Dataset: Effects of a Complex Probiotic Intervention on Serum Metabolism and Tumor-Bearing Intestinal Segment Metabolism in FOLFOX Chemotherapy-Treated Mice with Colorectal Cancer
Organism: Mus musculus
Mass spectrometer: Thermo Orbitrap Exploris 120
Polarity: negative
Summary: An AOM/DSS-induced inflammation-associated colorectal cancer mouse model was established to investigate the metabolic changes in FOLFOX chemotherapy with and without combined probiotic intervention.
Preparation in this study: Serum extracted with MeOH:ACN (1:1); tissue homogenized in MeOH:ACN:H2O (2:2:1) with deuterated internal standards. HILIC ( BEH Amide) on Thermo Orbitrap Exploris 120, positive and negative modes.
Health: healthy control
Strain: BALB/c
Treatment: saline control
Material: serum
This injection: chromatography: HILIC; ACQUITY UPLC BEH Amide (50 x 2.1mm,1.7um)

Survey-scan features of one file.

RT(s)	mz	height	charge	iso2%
119	576.329	1.5e6	1	-
119	580.322	1.4e6	-	-
119	116.631	1.2e6	-	-
119	652.318	1.2e6	1	-
119	138.587	7.2e5	-	-
119	116.742	7.0e5	-	-
119	494.322	6.9e5	-	-
119	253.216	5.7e5	-	-
119	129.055	3.1e5	-	-
119	435.249	3.0e5	-	-
119	248.091	2.9e5	-	-
120	831.499	1.7e6	1	-
120	568.394	1.4e6	1	-
120	409.234	1.0e6	-	-
120	502.290	1.0e6	-	-
120	1047.658	9.4e5	1	-
120	632.340	8.3e5	-	-
120	999.636	6.9e5	-	-
120	904.564	5.3e5	-	-
120	1071.658	4.4e5	-	-
120	219.174	4.1e5	-	-
120	158.081	4.0e5	-	-
120	106.041	3.6e5	-	-
120	133.050	3.2e5	-	-
120	99.008	3.0e5	-	-
120	84.712	3.0e5	-	-
120	87.045	2.9e5	-	-
120	810.525	1.9e6	1	20
120	798.380	1.6e6	1	36
120	973.619	1.6e6	1	-
120	1052.644	1.5e6	-	-
120	807.499	1.3e6	1	-
120	119.034	1.3e6	-	-
120	117.055	1.1e6	-	-
120	901.541	7.2e5	-	-
120	103.035	6.8e5	-	-
120	498.261	3.3e5	-	-
120	186.087	3.2e5	-	-
120	305.046	2.6e5	-	-
120	75.008	2.3e5	-	-
120	113.024	2.0e5	-	-
121	494.359	1.8e6	1	-
121	466.293	1.5e6	-	-
121	395.099	1.0e6	-	-
121	809.514	9.8e5	-	-
121	825.398	7.5e5	-	-
121	528.285	5.8e5	-	-
121	748.386	5.2e5	-	-
121	151.061	4.6e5	-	-
121	535.152	4.4e5	-	-
121	201.025	3.4e5	-	-
121	325.087	3.3e5	-	-
121	394.102	3.3e5	-	-
121	588.259	2.3e5	-	-
121	214.107	2.1e5	-	-
121	125.899	1.8e5	-	-
121	389.289	1.6e5	-	-
122	526.313	1.9e6	-	-
122	570.339	1.1e6	-	-
122	91.028	1.0e6	-	-
122	171.027	8.9e5	-	-
122	303.049	7.7e5	-	-
122	947.605	7.4e5	-	-
122	582.340	6.4e5	-	-
122	330.068	5.4e5	-	-
122	596.391	2.9e5	-	-
122	538.351	2.7e5	-	-
122	283.067	2.4e5	-	-
122	325.031	2.1e5	-	-
122	516.320	1.4e6	-	-
122	543.339	8.9e5	-	-
122	720.356	8.2e5	-	-
122	249.078	7.4e5	-	-
122	561.253	7.3e5	-	-
122	929.560	7.0e5	-	-
122	617.272	5.5e5	-	-
122	357.103	5.5e5	-	-
122	534.235	5.2e5	-	-
122	277.023	5.1e5	-	-
122	247.012	4.5e5	-	-
122	379.086	3.8e5	-	-
122	529.288	3.6e5	-	-
122	518.317	3.4e5	-	-
122	217.052	3.3e5	-	-
122	365.089	3.0e5	-	-
122	395.059	2.3e5	-	-
122	231.991	1.7e5	-	-
123	610.370	9.0e5	1	-
123	474.261	6.4e5	-	-
123	786.525	5.9e5	1	-
123	537.254	5.2e5	-	-
123	146.982	3.5e5	-	-
123	464.313	2.3e5	-	-
124	788.541	5.3e5	1	-
124	119.946	3.3e5	-	-
124	925.518	2.8e5	-	-
124	174.001	2.5e5	-	-
124	656.355	1.9e5	-	-
124	189.975	1.8e5	-	-
124	291.056	7.3e5	1	-
124	270.974	6.1e5	-	-
124	632.354	3.3e5	-	-
124	305.142	3.2e5	-	-
124	297.206	2.1e5	-	-
124	396.075	1.8e5	-	-
124	135.920	1.4e5	-	-
124	295.227	1.3e5	-	-
124	162.982	1.2e5	-	-
124	255.821	1.2e5	-	-
125	89.002	1.6e6	-	-
125	438.297	1.4e6	-	-
125	115.020	1.3e6	-	-
125	197.807	1.3e6	-	-
125	179.055	1.1e6	-	-
125	195.810	1.1e6	-	-
125	89.044	9.6e5	-	-
125	71.013	9.6e5	-	-
125	199.804	8.0e5	-	-
125	672.349	5.4e5	-	-
125	397.072	4.0e5	-	-
125	542.345	4.0e5	-	-
125	448.179	3.2e5	-	-
125	257.818	2.6e5	-	-
125	235.973	2.3e5	-	-
125	172.018	2.3e5	-	-
125	162.956	2.3e5	-	-
125	791.589	2.1e5	-	-
125	846.582	1.9e5	-	-
125	925.747	1.8e5	-	-
125	281.238	1.8e5	-	-
125	279.998	1.7e5	-	-
125	162.939	1.7e5	-	-
125	227.201	1.5e5	-	-
125	72.993	1.4e5	-	-
125	189.054	1.3e5	-	-
126	89.031	1.5e6	-	-
126	190.051	7.2e5	-	-
126	144.066	6.2e5	-	-
126	295.190	4.4e5	-	-
126	377.195	3.5e5	-	-
126	114.024	2.9e5	-	-
126	263.058	1.8e5	-	-
126	303.126	1.5e5	-	-
126	648.349	9.3e5	1	19
126	417.117	6.6e5	-	-
126	330.202	6.3e5	-	-
126	497.310	4.7e5	1	-
127	295.129	1.1e6	-	-
127	618.339	9.0e5	1	-
127	285.206	3.0e5	-	-
127	620.354	2.7e5	-	-
127	275.057	1.7e5	-	-
127	298.069	1.4e5	-	-
127	252.978	1.4e5	-	-
127	112.051	1.3e5	-	-
128	407.279	9.9e5	1	-
128	467.300	5.8e5	1	-
128	530.277	5.1e5	1	-
128	346.077	4.8e5	-	-
128	273.170	4.4e5	-	-
128	368.058	3.7e5	-	-
128	540.271	3.4e5	-	-
128	381.098	2.9e5	-	-
128	288.985	2.1e5	-	-
128	619.455	2.0e5	-	-
128	395.095	1.7e5	-	-
128	683.098	1.3e5	-	-
128	129.018	1.3e5	-	-
128	127.948	8.2e4	-	-
128	85.029	7.4e4	-	-
128	177.040	7.0e4	-	-
128	214.021	6.8e4	-	-
128	628.381	1.2e6	1	-
128	249.078	1.1e6	1	-
128	601.346	2.8e5	1	-
128	248.081	2.6e5	-	-
128	574.326	2.5e5	-	-
128	761.578	1.7e5	-	-
128	186.056	1.5e5	-	-
128	227.128	1.3e5	-	-
128	142.050	1.3e5	-	-
128	171.102	7.8e4	-	-
128	189.034	6.4e4	-	-
128	216.098	5.5e4	-	-
128	271.227	4.5e4	-	-
129	91.028	1.6e6	-	-
129	516.271	5.8e5	-	-
129	151.061	4.9e5	-	-
129	222.076	3.6e5	-	-
129	281.175	1.3e5	-	-
129	241.092	1.1e5	-	-
129	88.004	6.6e4	-	-
129	635.282	5.3e4	-	-
129	249.987	4.5e4	-	-
129	884.533	4.4e4	-	-
129	250.144	3.8e4	-	-
130	141.016	1.3e6	-	-
130	111.019	6.2e5	-	-
130	594.339	4.1e5	-	-
130	216.980	4.1e5	-	-
130	257.238	1.2e5	-	-
130	131.071	1.2e5	-	-
130	624.350	1.1e5	-	-
130	269.211	9.7e4	-	-
130	186.087	9.2e4	-	-
130	83.025	7.7e4	-	-
130	844.604	7.3e4	1	-
130	620.459	7.1e4	-	-
130	199.169	7.1e4	-	-
130	97.040	7.0e4	-	-
130	133.031	6.5e4	-	-
130	172.030	5.4e4	-	-
130	155.009	1.0e6	-	-
130	445.076	5.9e5	-	-
130	239.986	5.0e5	-	-
130	296.072	2.9e5	-	-
130	508.072	2.0e5	-	-
130	121.029	1.6e5	-	-
130	311.185	1.3e5	-	-
130	269.053	1.3e5	-	-
130	247.062	9.1e4	-	-
130	99.008	8.8e4	-	-
130	226.995	7.9e4	-	-
130	817.576	6.9e4	-	-
130	871.687	6.2e4	-	-
130	184.061	6.2e4	-	-
130	118.992	5.6e4	-	-
130	165.837	4.9e4	-	-
130	604.287	4.9e4	-	-
130	94.925	4.5e4	-	-
130	233.076	3.7e4	-	-
130	178.050	3.1e4	-	-
131	283.190	9.4e5	1	-
131	215.053	4.2e5	-	-
131	600.349	4.1e5	-	-
131	185.042	2.1e5	-	-
131	241.118	1.7e5	-	-
131	230.996	1.6e5	-	-
131	245.083	1.3e5	-	-
131	79.957	6.4e4	-	-
131	437.289	4.4e4	-	-
131	148.970	4.0e4	-	-
131	158.988	3.6e4	-	-
131	253.020	3.4e4	-	-
131	143.071	2.8e4	-	-
132	570.339	1.9e6	1	6
132	189.040	7.8e5	-	-
132	573.314	1.6e5	-	-
132	136.891	1.5e5	-	-
132	231.067	1.2e5	-	-
132	546.295	1.2e5	-	-
132	596.355	1.1e5	-	-
132	133.050	9.3e4	-	-
132	160.061	8.1e4	-	-
132	116.928	7.4e4	-	-
132	243.967	6.1e4	-	-
132	221.799	4.9e4	-	-
132	319.227	4.6e4	-	-
132	138.019	4.5e4	-	-
132	171.056	4.1e4	-	-
132	296.194	3.7e4	-	-
132	290.068	3.1e4	-	-
132	171.138	3.1e4	-	-
132	259.062	2.9e4	-	-
132	254.062	2.6e4	-	-
133	246.991	1.4e6	1	-
133	255.159	1.3e6	1	-
133	496.303	1.1e6	-	-
133	257.175	3.2e5	1	-
133	415.196	1.8e5	-	-
133	634.334	1.0e5	-	-
133	433.112	4.9e4	-	-
133	184.047	4.7e4	-	-
133	237.185	4.5e4	-	-
133	237.149	3.8e4	-	-
133	556.324	3.2e5	-	-
133	302.054	2.0e5	-	-
133	277.110	1.9e5	-	-
133	157.011	6.9e4	-	-
133	142.975	5.2e4	-	-
133	248.132	3.9e4	-	-
134	117.055	1.4e5	-	-
134	540.329	1.3e5	1	-
134	100.022	1.1e5	-	-
134	165.076	9.4e4	-	-
134	636.349	6.2e4	-	-
134	564.329	6.1e4	-	-
134	232.997	5.5e4	-	-
134	279.126	4.8e4	-	-
134	120.020	3.7e4	-	-
135	215.072	1.7e6	1	-
135	263.113	1.0e6	1	-
135	73.029	9.3e5	-	-
135	214.076	4.2e5	-	-
135	263.094	1.4e5	-	-
135	284.124	1.0e5	-	-
135	210.949	5.4e4	-	-
135	257.938	4.4e4	-	-
135	327.217	3.7e4	-	-
135	169.833	3.6e4	-	-
135	192.856	3.4e4	-	-
135	327.252	2.7e4	-	-
135	434.990	2.6e4	-	-
135	202.986	1.9e5	-	-
135	127.001	1.8e5	-	-
135	288.082	1.4e5	-	-
135	158.118	9.4e4	-	-
135	278.054	8.3e4	-	-
135	173.025	7.5e4	-	-
135	188.971	7.2e4	-	-
135	332.109	5.5e4	-	-
135	243.898	5.5e4	-	-
135	299.258	4.9e4	-	-
135	187.009	3.8e4	-	-
135	189.112	3.6e4	-	-
135	569.363	3.5e4	-	-
135	207.050	3.3e4	-	-
135	171.946	3.0e4	-	-
135	161.026	2.7e4	-	-
136	306.057	1.2e6	1	-
136	242.077	1.1e6	1	3
136	90.027	1.0e6	-	-
136	328.039	5.4e5	1	-
136	253.144	1.5e5	-	-
136	395.099	1.3e5	-	-
136	344.012	1.1e5	-	-
136	153.030	1.0e5	-	-
136	301.020	1.0e5	-	-
136	610.334	5.9e4	-	-
136	355.075	5.1e4	-	-
136	386.092	5.1e4	-	-
136	182.988	4.8e4	-	-
136	532.266	4.2e4	-	-
136	265.043	3.6e4	-	-
136	225.185	3.4e4	-	-
136	394.102	3.2e4	-	-
137	269.066	2.4e5	-	-
137	570.376	7.4e4	-	-
137	183.040	5.9e4	-	-
137	302.098	5.5e4	-	-
137	213.185	2.9e4	-	-
138	209.948	4.4e5	-	-
138	249.185	2.0e5	1	-
138	567.316	1.0e5	-	-
138	225.926	1.0e5	-	-
138	211.946	6.8e4	-	-
138	697.355	4.6e4	-	-
138	228.062	4.3e4	-	-
138	393.263	2.5e5	1	-
138	556.360	1.8e5	-	-
138	346.140	7.5e4	-	-
138	190.858	5.2e4	-	-
138	222.951	3.9e4	-	-
138	168.836	2.8e4	-	-
138	557.222	2.6e4	-	-
139	271.191	1.3e5	-	-
140	307.154	2.2e5	1	-
140	843.656	1.2e5	1	-
140	263.164	1.1e5	-	-
140	309.170	7.2e4	-	-
140	357.135	6.0e4	-	-
140	240.035	4.2e4	-	-
140	265.180	4.2e4	-	-
140	302.117	3.5e4	-	-
140	97.040	3.1e4	-	-
140	293.092	3.1e4	-	-
140	248.059	2.9e4	-	-
140	199.010	2.6e4	-	-
141	216.980	1.7e5	-	-
141	245.092	1.4e5	-	-
141	145.014	1.2e5	-	-
141	276.076	1.0e5	-	-
141	194.045	4.4e4	-	-
141	274.104	4.3e4	-	-
141	220.064	4.1e4	-	-
141	175.035	3.2e4	-	-
141	337.956	2.7e4	-	-
141	228.993	2.6e4	-	-
141	230.996	1.2e6	1	4
141	103.035	5.1e5	-	-
141	277.073	4.9e5	1	-
141	267.159	8.4e4	-	-
141	617.272	6.2e4	-	-
141	252.978	5.1e4	-	-
141	353.929	4.9e4	-	-
141	410.199	4.8e4	-	-
141	268.952	3.9e4	-	-
141	315.974	3.5e4	-	-
141	241.144	3.3e4	-	-
141	205.028	3.2e4	-	-
141	182.003	2.8e4	-	-
142	269.175	4.6e5	1	-
142	345.137	8.1e4	-	-
142	223.169	7.1e4	-	-
142	555.153	4.2e4	-	-
142	390.293	3.9e4	-	-
143	423.274	1.8e5	-	-
143	662.329	7.0e4	1	-
144	141.016	1.7e6	-	-
144	642.360	5.5e4	-	-
